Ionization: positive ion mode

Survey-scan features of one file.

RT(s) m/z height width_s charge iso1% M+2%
296 114.032 8.5e2 3 1 13 8
296 160.040 3.5e2 3 1 11 -
296 180.030 2.1e2 4 - - -
296 179.036 1.8e2 4 - - -
296 200.016 1.5e2 3 - - -
296 456.983 1.5e2 3 - - -
296 583.061 1.3e2 3 - - -
296 446.956 1.1e2 3 - - -
297 205.988 3.6e2 3 - - -
297 281.952 2.2e2 4 1 13 -
297 206.986 2.1e2 3 - - -
297 161.951 1.7e2 4 - - -
297 119.052 1.4e2 4 - - -
301 186.970 1.1e2 4 - - -
327 184.985 1.5e2 10 - - -
329 145.953 1.1e2 67 - - -
332 130.064 1.2e2 4 - - -
335 140.953 1.1e2 5 - - -
338 688.237 1.6e2 5 - - -
344 688.232 1.2e2 5 1 45 -
349 192.048 3.3e2 3 1 11 12
355 635.261 1.7e2 2 1 44 -
358 355.111 3.2e2 4 - - -
358 325.102 3.2e2 3 1 17 -
358 337.099 2.2e2 4 1 21 -
358 545.051 1.3e2 4 - - -
359 337.103 1.8e2 4 1 25 -
374 342.260 2.2e2 3 - - -
387 117.959 1.8e2 565 - - -
403 140.951 1.2e2 104 - - -
423 140.950 1.1e2 114 - - -
426 163.036 3.4e2 4 1 12 -
447 277.236 1.3e2 5 1 18 -
448 220.167 2.3e2 5 - - -
448 221.172 1.1e2 6 1 20 -
452 220.078 1.4e2 4 - - -
491 477.219 2.0e3 12 1 36 42
499 234.093 3.0e2 11 1 14 11
501 140.988 1.1e2 8 - - -
544 177.052 1.3e2 19 - - -
557 288.282 1.9e2 7 - - -
567 316.280 1.2e2 19 - - -
582 209.186 2.0e2 26 - - -
584 140.988 1.1e2 9 - - -
602 253.211 1.7e2 25 1 23 -
603 337.230 1.1e2 9 - - -
655 140.990 1.1e2 3 - - -
671 478.286 1.2e2 22 1 29 -
673 520.332 2.1e2 21 - - -
674 111.016 5.8e2 36 - - -
676 112.014 2.5e2 26 - - -
682 147.932 1.1e2 134 - - -
690 138.978 1.4e2 537 - - -
700 100.506 5.0e2 550 - - -
700 520.334 1.1e2 13 1 31 -
708 397.376 1.2e2 81 - - -
712 184.983 1.7e2 509 - - -
712 100.010 1.3e2 533 - - -
713 496.333 2.1e2 31 1 28 -
746 503.165 1.3e2 38 - - -
748 447.245 1.3e2 29 - - -
750 335.253 2.8e2 38 1 22 -
762 149.022 2.0e2 29 - - -
772 447.245 1.1e2 8 - - -
777 182.960 1.2e2 187 - - -
781 243.881 1.2e2 155 - - -
781 140.989 1.1e2 8 - - -
789 353.263 3.3e2 22 1 27 -
810 639.276 1.2e2 37 - - -
824 243.882 1.3e2 43 - - -
839 280.259 1.2e2 18 - - -
842 279.227 3.1e2 15 - - -
849 355.280 2.5e2 15 - - -
850 617.414 3.6e2 13 1 36 14
851 600.412 4.3e2 8 1 45 -
851 599.405 3.9e2 8 - - -
851 383.250 1.5e2 10 1 37 19
852 633.410 4.0e2 13 1 48 -
852 263.233 1.8e2 17 - - -
852 573.390 1.1e2 12 1 53 -
852 615.401 2.7e2 13 - - -
853 616.407 3.7e2 12 - - -
857 778.535 1.7e2 27 1 51 -
857 383.253 1.1e2 4 - - -
873 256.259 4.1e2 14 1 26 3
873 431.250 1.9e2 40 - - -
873 338.273 1.1e2 52 - - -
874 505.181 1.2e2 43 1 29 -
875 449.261 1.7e2 38 1 31 -
876 337.269 4.4e2 78 - - -
876 601.419 1.2e2 11 1 43 -
876 617.413 2.2e2 9 1 42 -
876 615.398 1.1e2 8 - - -
878 599.406 1.6e2 11 - - -
878 600.411 1.5e2 10 - - -
879 263.079 5.4e2 10 - - -
879 616.407 1.4e2 13 - - -
880 615.403 1.1e2 12 - - -
880 263.183 1.2e2 9 - - -
882 264.260 5.3e2 12 - - -
882 222.180 2.4e2 4 - - -
882 277.239 3.9e2 12 - - -
883 278.247 1.7e2 12 - - -
883 221.172 5.3e2 12 - - -
883 261.240 5.2e2 12 - - -
883 222.182 2.6e2 11 - - -
884 262.629 1.5e3 7 - - -
884 262.717 1.3e3 8 - - -
884 220.162 1.1e3 12 - - -
884 263.734 8.2e2 8 1 26 -
884 262.947 6.5e2 9 - - -
884 263.624 5.1e2 9 - - -
884 264.076 4.9e2 10 3 57 -
884 292.226 2.4e2 11 1 24 -
884 262.840 2.1e2 9 - - -
884 263.248 2.1e3 13 - - -
884 263.412 4.8e2 10 - - -
884 264.192 1.6e2 9 - - -
884 264.537 1.5e2 9 - - -
886 310.236 1.5e2 12 - - -
889 283.280 4.9e2 7 - - -
889 270.277 1.2e2 11 - - -
892 282.269 1.7e3 21 - - -
893 283.277 5.2e2 13 1 17 -
896 748.472 1.6e2 10 - - -
896 609.267 1.5e2 7 1 41 -
897 263.236 2.1e2 9 - - -
900 676.190 1.2e2 8 - - -
901 653.256 5.7e2 9 1 58 -
901 671.267 3.3e2 9 - - -
901 677.189 2.3e2 9 1 60 58
901 636.253 2.1e2 9 - - -
901 689.274 1.4e2 9 1 39 -
901 623.870 1.4e2 4 - - -
901 652.248 1.3e2 9 - - -
901 651.242 1.1e2 9 - - -
901 621.236 1.2e4 7 - - -
901 622.854 4.0e2 8 - - -
901 621.858 3.6e2 7 - - -
901 655.271 2.9e2 9 1 37 22
901 687.261 2.8e2 9 - - -
901 621.996 2.3e2 3 - - -
901 623.550 2.3e2 9 2 107 -
901 685.249 1.5e2 9 - - -
902 1241.526 1.6e3 8 1 75 34
902 1240.522 2.2e2 9 - - -
902 635.247 2.0e2 10 - - -
902 622.266 8.7e3 10 1 32 7
902 637.262 4.5e2 9 1 43 22
902 1263.513 1.9e2 8 1 80 46
902 703.257 1.9e2 9 1 42 30
902 672.270 1.2e2 9 1 43 -
903 620.254 3.3e3 12 - - -
903 643.249 9.8e2 10 1 43 -
903 669.253 4.6e2 9 1 53 -
903 623.043 2.6e2 8 - - -
903 624.553 1.7e2 6 - - -
903 688.265 1.3e2 10 - - -
903 262.248 1.2e2 11 - - -
903 624.762 1.1e2 4 - - -
904 659.226 2.6e2 10 1 46 24
904 645.259 1.2e2 9 - - -
905 331.280 1.5e2 10 1 26 -
905 314.272 1.1e2 10 - - -
905 189.999 1.1e2 11 - - -
908 313.268 4.6e2 10 - - -
908 471.243 3.2e2 62 1 33 -
909 636.420 1.4e2 11 1 40 -
910 449.261 1.5e2 41 - - -
910 431.251 1.8e2 33 - - -
911 262.251 1.0e2 13 - - -
912 115.964 1.4e2 38 - - -
914 589.240 3.1e2 8 - - -
914 773.509 3.0e2 31 1 53 -
914 669.282 2.1e2 8 1 47 -
914 226.177 1.3e2 8 - - -
915 589.474 1.4e2 9 - - -
916 590.243 1.4e2 9 1 50 -
917 593.267 2.5e3 8 1 41 11
917 276.265 1.7e2 8 - - -
917 768.555 2.0e2 17 1 42 -
917 589.479 1.3e2 10 1 55 -
918 592.262 6.3e2 8 - - -
919 338.275 1.1e2 12 - - -
921 786.485 3.2e2 8 1 52 16
924 785.477 1.2e2 10 - - -
924 487.217 1.1e2 30 - - -
925 226.178 1.0e2 7 - - -
926 228.192 1.9e2 7 1 19 -
926 244.187 1.1e2 8 - - -
928 271.270 3.0e2 8 1 24 -
933 633.410 1.4e2 7 1 48 21
934 383.254 1.3e2 7 - - -
934 317.205 1.4e2 8 1 22 -
934 181.119 1.1e2 8 - - -
935 617.415 3.0e2 7 1 52 17
935 616.497 1.6e2 5 - - -
935 600.411 1.6e2 7 1 60 18
935 599.405 1.4e2 7 - - -
935 783.566 1.5e2 21 - - -
